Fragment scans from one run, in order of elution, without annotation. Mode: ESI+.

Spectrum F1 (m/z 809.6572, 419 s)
146.9810 4
184.0728 100
185.0760 6
604.5392 7
625.5174 4
626.5209 27
749.5118 3
750.5144 34
786.6023 3
806.9838 3

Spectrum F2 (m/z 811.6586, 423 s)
86.0976 2
124.9999 6
184.0733 100
185.0758 39
524.3740 2
525.3770 2
808.9938 10

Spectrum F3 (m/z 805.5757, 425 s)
184.0728 5
185.0764 1
319.1918 1
502.3321 12
503.3317 2
504.3456 3
506.2938 1
506.3616 9
507.3676 2
523.3152 1
603.5370 5
604.5439 1
622.4976 1
622.5538 1
663.4412 4
663.9453 2
664.2713 2
665.4593 1
746.5293 1
765.4749 1
802.9954 2
805.5782 100

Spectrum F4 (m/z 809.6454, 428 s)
146.9809 11
184.0725 48
604.5382 18
625.5175 11
626.5217 76
749.5118 8
750.5150 100
806.9884 5

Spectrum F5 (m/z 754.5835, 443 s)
146.9803 1
184.0734 2
269.2251 1
279.2666 1
330.2802 1
361.2750 2
362.2787 3
363.2877 2
369.3554 1
392.2916 1
393.2928 2
394.2970 1
549.5217 2
571.5262 1
611.5891 1
613.5550 33
629.5563 1
695.5032 12
713.2139 1
737.5317 1
754.5723 100

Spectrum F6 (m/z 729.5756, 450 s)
86.0969 4
184.0718 100
337.2719 16
338.2804 12
370.3473 5
392.2906 10
393.2989 20
427.2500 17
463.3420 2
552.5051 4
711.6611 7
712.5762 2

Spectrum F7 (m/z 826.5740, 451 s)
162.9546 7
184.0728 100
643.5051 3
767.5019 71

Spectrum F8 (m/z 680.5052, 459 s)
383.1407 1
439.2045 6
495.2680 24
551.3311 29
607.3943 39
663.4572 100

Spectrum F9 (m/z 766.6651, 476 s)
146.9826 1
184.0719 8
186.0746 1
250.2528 2
264.2688 13
444.3259 1
526.3309 1
577.5185 1
583.5066 1
586.5903 4
588.6234 3
604.5972 2
607.5548 1
707.5027 8
749.7087 1
766.6549 100

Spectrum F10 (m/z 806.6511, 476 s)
184.0723 5
311.2936 1
586.5936 1
604.6031 1
605.6089 1
623.5018 3
623.6165 1
747.4975 3
747.5424 1
747.6070 1
777.1028 2
777.6080 2
802.6371 1
804.0002 1
806.6481 100

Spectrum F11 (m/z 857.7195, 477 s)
86.0965 4
146.9802 1
184.0724 5
185.0756 1
198.0865 2
652.5381 1
673.5165 3
674.5181 13
740.5360 1
754.5569 3
762.5024 2
786.6379 7
792.5412 3
794.5958 1
797.6246 4
798.5208 13
798.5663 3
799.5230 3
799.6616 2
811.6337 1
854.8748 1
857.7088 100

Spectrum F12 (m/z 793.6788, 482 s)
184.0728 5
185.0762 2
186.0773 1
586.5875 1
604.5964 1
610.5221 1
610.6111 6
613.6080 1
734.5199 2
734.6075 14
735.5374 1
793.6766 100

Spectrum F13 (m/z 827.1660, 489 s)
124.9982 1
146.9799 1
184.0725 100
600.6045 2
613.6183 2
618.6194 4
640.6017 32
644.6147 2
764.5965 28
765.5823 1
767.6108 3
768.4961 1
768.6081 7
797.6219 3
798.1335 1
809.6866 4
813.7068 2
823.6644 10
824.4873 1
825.0276 2
827.1622 43

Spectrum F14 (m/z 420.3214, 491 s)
86.0947 3
118.9220 4
136.9308 3
149.0238 22
162.9447 10
180.9610 4
222.0162 7
240.0270 3
240.0466 2
252.9863 2
264.2718 12
321.2089 2
325.0433 6
337.0780 3
338.9677 3
343.0535 3
356.9782 3
392.3214 3
401.1732 2
411.3138 25
411.8156 15
420.3212 100

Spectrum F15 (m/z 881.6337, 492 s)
579.5355 1
640.6007 5
698.6485 1
737.5366 1
764.5949 17
820.6568 1
821.6516 1
822.6389 2
823.6694 49
824.6747 1
852.1483 1
881.6285 100

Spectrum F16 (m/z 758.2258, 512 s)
147.0652 2
149.0449 1
184.0725 4
207.0318 1
221.0841 4
225.0421 1
266.9996 1
281.0511 16
295.1023 1
299.0622 3
326.9652 1
341.0181 8
355.0713 6
359.0289 2
415.0378 6
429.0894 11
445.1227 1
475.0061 1
503.1095 13
741.1998 1
755.7941 1
758.2260 100

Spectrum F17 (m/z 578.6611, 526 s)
109.0987 1
147.1192 1
298.3507 1
301.1414 16
576.8045 1
578.6622 100

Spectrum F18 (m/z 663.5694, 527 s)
367.3292 5
369.3578 12
383.1422 8
385.3219 5
439.2029 28
495.2687 83
526.8987 5
543.9308 9
549.4676 5
551.3311 77
553.5229 7
575.4904 6
575.5410 5
578.6611 5
603.5718 12
607.3967 100
645.5591 17
661.4026 5

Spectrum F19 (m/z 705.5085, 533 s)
184.0729 1
319.2231 1
327.0792 2
335.2276 1
336.2234 1
337.2307 1
369.3534 1
370.3564 1
453.2198 4
525.8985 1
579.3605 10
645.6593 1
647.5622 2
703.2178 1
705.5051 100

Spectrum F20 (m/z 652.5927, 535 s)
264.2685 3
265.2708 3
266.2761 2
284.2894 1
441.2934 2
592.3769 2
634.6441 19
635.6060 2
635.6320 1
647.4623 3
652.5931 100

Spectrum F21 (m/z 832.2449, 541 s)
147.0645 1
184.0719 1
207.0319 1
221.0836 4
239.0941 1
266.9979 1
281.0507 8
295.1032 1
299.0615 2
341.0178 3
355.0699 27
359.0289 1
400.9841 1
415.0372 3
429.0890 4
489.0542 1
503.1078 4
577.1263 2
649.5173 2
773.5131 2
815.2193 1
832.2437 100

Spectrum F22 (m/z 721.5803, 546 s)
59.0616 5
184.0723 1
397.2755 10
451.2204 2
580.5369 3
719.2714 1
721.5789 100

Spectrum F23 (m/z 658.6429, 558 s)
360.3537 19
640.6308 100
658.6509 38

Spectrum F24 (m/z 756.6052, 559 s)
184.0719 2
337.2422 19
355.2530 7
360.3531 1
373.2653 1
397.2938 2
415.3032 1
416.3098 1
636.5367 1
664.6452 2
694.3477 1
696.5884 33
697.4774 1
714.5997 1
754.1770 1
756.6108 100

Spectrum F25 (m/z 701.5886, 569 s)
184.0715 1
301.2150 1
315.2327 2
317.2084 1
319.2229 2
333.2398 1
333.2500 1
411.3412 1
581.5367 1
603.5261 3
641.6268 1
669.6243 1
669.6608 1
683.6620 2
685.5452 1
685.5696 1
701.5881 100

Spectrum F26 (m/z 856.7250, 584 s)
184.0726 5
425.3228 1
523.4784 1
534.4725 1
537.4891 2
551.5032 1
560.4808 2
575.4972 1
596.4825 1
598.4866 1
599.4730 1
673.5197 7
761.5147 6
773.5453 3
791.5538 3
797.5161 9
809.5787 1
821.6078 1
838.6531 1
839.7155 3
853.9302 1
856.7318 100

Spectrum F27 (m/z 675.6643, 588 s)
285.1763 1
307.2237 1
338.3423 1
360.3526 5
397.2924 1
513.5443 1
629.6574 1
640.6317 19
643.6353 1
657.6636 4
658.6371 1
658.6595 2
675.6634 100

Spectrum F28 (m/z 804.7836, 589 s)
413.2681 5
414.2708 5
505.4269 6
507.4426 8
509.4583 5
522.5253 32
531.4409 8
533.4589 10
535.4748 4
540.5353 11
545.4618 9
547.4763 9
559.4752 4
561.4881 13
563.5037 6
573.4890 4
575.5045 38
621.4819 5
744.6250 6
786.7740 17
787.6893 6
804.7835 100

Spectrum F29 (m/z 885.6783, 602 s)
563.4929 1
570.4770 1
573.4901 1
588.5021 2
595.4745 2
597.4826 3
598.4911 1
599.5029 4
601.5065 1
605.5152 3
614.5347 1
619.4741 1
621.4718 1
623.4991 1
624.5303 1
625.5161 1
800.6906 1
867.8241 1
868.7255 2
875.7147 38
882.7914 1
885.6771 100

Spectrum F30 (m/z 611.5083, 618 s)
79.0607 1
131.0898 1
133.0990 2
173.1326 1
203.1789 3
213.1229 1
327.2844 4
355.0703 3
356.0719 4
401.9860 1
551.3173 2
611.5037 100

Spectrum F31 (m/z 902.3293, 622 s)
184.0720 6
314.2785 4
577.5185 5
578.5200 8
579.5267 12
580.5317 11
587.5123 6
589.5195 4
597.8674 57
598.8727 4
601.5204 27
602.5251 84
603.5292 86
604.5392 39
605.5449 36
608.5725 4
613.8960 27
614.8992 13
775.6904 5
867.7723 8
885.7839 22
902.3262 100

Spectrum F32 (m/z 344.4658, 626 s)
57.0348 2
89.0597 8
89.0666 4
90.1254 2
98.9826 6
133.0918 10
152.0615 2
153.0708 4
174.9922 3
177.1087 3
215.0211 4
228.0961 5
233.0416 4
251.0025 14
262.9844 17
285.1665 9
303.1482 3
327.0084 7
327.0778 100
327.1991 38
328.0820 15
328.2022 2

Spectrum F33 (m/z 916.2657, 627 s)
601.5181 2
603.5330 2
610.8764 13
611.8823 100
612.8889 94
613.8943 46
614.8979 5
913.3919 2

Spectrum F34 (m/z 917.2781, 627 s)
610.8815 2
611.8829 16
612.8885 100
613.8954 72
614.8986 10
914.3915 2

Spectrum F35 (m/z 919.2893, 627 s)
611.8837 1
612.8882 9
613.8954 72
614.8988 100
615.9028 11
916.3997 2

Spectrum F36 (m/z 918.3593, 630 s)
611.8897 2
612.8864 12
613.8930 94
614.8973 12
915.3915 1
918.3536 100

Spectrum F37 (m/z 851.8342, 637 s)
239.2363 2
313.2747 1
549.4895 10
550.4937 16
551.5057 26
552.5093 54
577.5212 47
578.5250 100
579.5372 10
580.5400 15
605.5530 1
606.5552 3
834.7654 2
849.0461 1

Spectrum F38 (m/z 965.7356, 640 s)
80.9475 1
578.5385 1
603.5464 4
619.5693 1
625.5240 1
636.5195 3
644.5723 1
673.5247 2
845.5460 3
883.7708 3
905.6959 2
907.7727 89
947.9048 7
947.9613 2
948.8112 5
957.7861 17
957.8832 1
962.6786 1
965.7334 100

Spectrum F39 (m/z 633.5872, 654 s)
95.0863 1
252.2682 1
253.2719 1
264.2680 13
265.2711 10
282.2793 2
283.2833 2
603.6262 2
615.6250 4
631.5923 1
633.5823 100

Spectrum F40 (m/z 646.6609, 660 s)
250.2570 1
264.2692 24
278.2850 6
282.2816 4
292.3044 1
296.3016 2
359.1642 1
369.3524 1
371.3595 1
586.8340 2
628.6411 5
628.8322 2
646.6528 100

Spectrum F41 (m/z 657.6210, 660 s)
121.1025 1
135.1154 1
147.1145 1
149.1338 1
161.1308 1
163.1459 1
175.1471 1
219.2062 1
233.2286 1
243.2103 1
257.2288 1
259.2450 1
261.2596 1
273.2597 1
288.2767 1
289.2726 18
369.3519 17
370.3551 7
655.5291 1
657.6177 100

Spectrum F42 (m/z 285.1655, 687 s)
93.0328 3
98.9755 5
104.9893 10
121.0281 17
128.9557 6
137.0952 6
149.0233 64
155.0305 8
165.0041 22
165.9850 5
166.0941 2
173.0410 15
183.0104 2
183.9740 6
189.1613 6
203.0632 2
225.0625 8
229.1067 9
285.1674 100

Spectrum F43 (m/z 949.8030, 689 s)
301.2145 2
550.4893 1
564.5019 1
577.5172 2
578.5286 2
606.5620 1
648.5851 1
649.6182 2
650.6252 2
667.5435 10
669.5599 23
675.6444 1
676.6373 3
677.6522 1
678.6490 1
693.5587 1
706.7018 1
941.8538 7
946.7480 1
946.7805 1
949.8045 100

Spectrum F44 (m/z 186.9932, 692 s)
55.0592 5
67.9343 3
79.0531 6
81.0750 7
83.0888 3
85.9471 5
88.0195 3
104.9917 100
105.0301 4
110.9547 4
113.9422 3
127.9556 56
145.0980 14
145.9688 4
155.1037 1
169.9666 57
186.9948 27

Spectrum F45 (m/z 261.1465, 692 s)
54.9927 6
79.0551 5
98.9760 100
99.9792 21
116.9885 3
139.0724 3
140.0023 21
140.9770 20
141.0040 16
141.0172 5
141.0380 22
158.9983 30
159.0326 30
160.0353 19
160.0436 3
178.0467 9
189.1315 7
201.0243 7
201.0659 17
220.0560 16
242.9744 33
243.9723 4

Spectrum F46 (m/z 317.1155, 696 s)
80.9470 3
88.1130 3
98.9750 2
149.0954 2
154.9324 3
174.0158 2
183.0018 2
196.9408 3
197.0427 2
197.0800 2
214.9527 4
215.0221 2
256.8956 2
256.9635 22
256.9951 2
257.1078 2
257.1315 2
257.9145 2
259.0056 2
274.9751 8
299.1635 3
317.1137 100

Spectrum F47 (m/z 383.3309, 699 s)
59.0616 1
81.0718 2
104.9927 1
121.1017 1
135.1163 1
147.1156 1
157.1014 1
163.1469 1
222.9063 1
247.2454 2
301.1409 93
301.2109 5
302.1452 5
322.9190 1
322.9358 1
322.9905 1
323.1339 1
323.2253 2
365.3215 1
383.3314 100

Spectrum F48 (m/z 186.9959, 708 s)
55.0547 2
60.0438 2
60.0826 2
83.0867 4
84.0544 3
85.9463 1
88.0207 8
104.9923 100
105.0358 3
105.0484 1
105.0690 3
115.0517 1
127.9552 38
145.0968 9
145.9640 6
169.0817 4
169.9656 41
186.9931 27

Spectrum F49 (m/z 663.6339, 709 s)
239.2374 1
383.1399 1
439.2038 4
495.2667 12
526.8955 3
543.9223 2
551.3270 12
578.8016 1
603.9816 1
607.3930 12
663.6307 100

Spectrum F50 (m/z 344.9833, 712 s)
98.9908 2
104.9917 29
155.0302 13
155.0676 2
165.0049 2
173.0431 2
180.9757 4
199.0254 2
215.0253 2
229.1038 10
262.9808 100
284.9165 2
284.9575 2
285.1031 2
285.1679 88
303.1767 11
304.1505 2
327.0668 2
328.0044 2
328.0810 24
328.2085 4
344.9850 68

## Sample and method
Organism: Ovis aries
Dose: low
Material: plasma
Treatment: gestational BPA
Study: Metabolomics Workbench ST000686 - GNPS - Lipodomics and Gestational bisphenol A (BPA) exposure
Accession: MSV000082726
